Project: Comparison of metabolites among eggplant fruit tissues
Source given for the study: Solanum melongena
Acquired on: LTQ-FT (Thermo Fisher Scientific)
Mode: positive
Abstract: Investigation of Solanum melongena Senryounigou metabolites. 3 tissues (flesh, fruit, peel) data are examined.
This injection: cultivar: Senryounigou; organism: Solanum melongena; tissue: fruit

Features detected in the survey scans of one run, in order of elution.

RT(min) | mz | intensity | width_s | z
0.47 | 235.182 | 9.6e3 | 11 | -
0.79 | 380.032 | 6.6e3 | 80 | -
0.97 | 235.181 | 9.4e3 | 11 | -
1.30 | 235.181 | 7.8e3 | 23 | -
1.85 | 235.180 | 6.6e3 | 24 | -
2.41 | 235.180 | 5.7e3 | 28 | -
2.99 | 235.180 | 5.3e3 | 56 | -
3.24 | 380.032 | 4.2e3 | 34 | -
3.72 | 235.181 | 5.7e3 | 78 | -
4.55 | 380.032 | 4.2e3 | 59 | -
4.74 | 562.337 | 8.7e3 | 25 | 2
4.74 | 192.060 | 3.7e3 | 22 | -
4.82 | 266.018 | 4.4e3 | 17 | -
4.85 | 197.041 | 8.0e3 | 19 | -
4.85 | 563.340 | 3.6e3 | 16 | -
4.85 | 423.955 | 3.6e3 | 19 | -
4.89 | 265.015 | 1.3e4 | 19 | -
4.89 | 266.016 | 7.2e3 | 15 | -
4.89 | 192.062 | 5.9e3 | 22 | -
4.89 | 265.011 | 3.8e3 | 15 | -
4.92 | 197.041 | 7.3e3 | 13 | -
4.95 | 265.016 | 1.1e4 | 8 | -
4.95 | 192.062 | 8.2e3 | 13 | -
4.95 | 192.063 | 6.6e3 | 8 | -
4.95 | 1494.516 | 3.8e3 | 17 | -
4.99 | 242.000 | 4.4e3 | 17 | -
4.99 | 267.014 | 3.5e3 | 12 | -
5.20 | 1102.705 | 3.4e3 | 19 | 1
5.34 | 235.181 | 3.9e3 | 25 | -
5.43 | 287.162 | 4.3e3 | 20 | -
5.47 | 1139.654 | 3.4e4 | 31 | 1
5.47 | 1139.700 | 5.4e3 | 31 | 1
5.47 | 1139.615 | 5.0e3 | 25 | 1
5.51 | 206.886 | 6.7e3 | 16 | -
5.55 | 458.770 | 2.0e4 | 16 | -
5.55 | 542.731 | 1.0e4 | 14 | -
5.55 | 712.653 | 9.2e3 | 11 | -
5.55 | 796.615 | 6.5e3 | 9 | -
5.55 | 964.538 | 6.2e3 | 11 | -
5.55 | 878.577 | 5.1e3 | 9 | -
5.55 | 880.576 | 3.9e3 | 9 | -
5.55 | 630.689 | 3.4e3 | 11 | -
5.55 | 964.637 | 3.3e3 | 9 | -
5.59 | 710.655 | 2.1e4 | 14 | -
5.59 | 374.809 | 1.7e4 | 16 | -
5.59 | 460.768 | 9.4e3 | 16 | -
5.59 | 626.693 | 9.0e3 | 14 | 1
5.59 | 544.730 | 7.9e3 | 14 | -
5.59 | 206.887 | 5.7e3 | 9 | -
5.59 | 376.807 | 5.3e3 | 16 | -
5.62 | 290.847 | 1.6e4 | 16 | -
5.89 | 293.146 | 8.5e4 | 9 | -
5.89 | 147.076 | 2.3e4 | 7 | -
5.89 | 293.140 | 1.5e4 | 7 | -
5.89 | 147.077 | 1.4e4 | 7 | -
5.89 | 1494.512 | 8.3e3 | 16 | -
5.89 | 147.073 | 6.2e3 | 9 | -
5.89 | 399.145 | 6.1e3 | 15 | -
5.93 | 147.077 | 8.4e3 | 9 | -
6.07 | 258.110 | 2.4e4 | 11 | -
6.07 | 258.112 | 5.7e3 | 13 | -
6.07 | 258.105 | 3.8e3 | 9 | -
6.07 | 258.114 | 3.6e3 | 9 | -
6.15 | 490.176 | 6.6e3 | 9 | -
6.18 | 667.229 | 5.1e3 | 11 | -
6.18 | 505.176 | 4.4e3 | 11 | -
6.22 | 325.113 | 2.6e5 | 10 | 1
6.22 | 649.218 | 5.3e4 | 11 | 1
6.22 | 325.106 | 4.5e4 | 10 | 1
6.22 | 162.555 | 1.2e4 | 8 | -
6.22 | 487.166 | 1.2e4 | 13 | -
6.22 | 342.139 | 8.6e3 | 8 | -
6.22 | 326.120 | 8.0e3 | 10 | 1
6.22 | 649.248 | 7.5e3 | 8 | -
6.22 | 162.557 | 6.1e3 | 8 | -
6.22 | 666.246 | 3.8e3 | 10 | -
6.22 | 687.174 | 3.7e3 | 8 | -
6.25 | 162.555 | 5.6e3 | 10 | -
6.25 | 162.552 | 3.4e3 | 10 | -
6.39 | 1139.654 | 9.3e3 | 22 | 1
6.43 | 381.079 | 3.4e4 | 22 | 1
6.43 | 1065.312 | 5.3e3 | 16 | -
6.43 | 378.035 | 5.2e3 | 41 | -
6.43 | 381.085 | 4.7e3 | 27 | -
6.43 | 724.200 | 4.7e3 | 18 | -
6.47 | 702.267 | 2.2e4 | 18 | 1
6.47 | 360.150 | 1.9e4 | 25 | 1
6.47 | 685.241 | 5.5e3 | 11 | -
6.47 | 1044.383 | 4.9e3 | 14 | 1
6.47 | 380.032 | 4.8e3 | 30 | 1
6.47 | 235.181 | 4.2e3 | 36 | -
6.47 | 522.204 | 4.1e3 | 9 | -
6.47 | 343.123 | 3.6e3 | 14 | -
6.51 | 360.155 | 3.7e3 | 18 | -
6.55 | 723.196 | 1.4e4 | 25 | -
6.55 | 458.187 | 1.2e4 | 9 | -
6.55 | 264.071 | 4.8e3 | 14 | -
6.55 | 286.092 | 4.1e3 | 9 | -
6.89 | 638.216 | 1.2e4 | 10 | -
6.93 | 659.144 | 7.4e3 | 7 | -
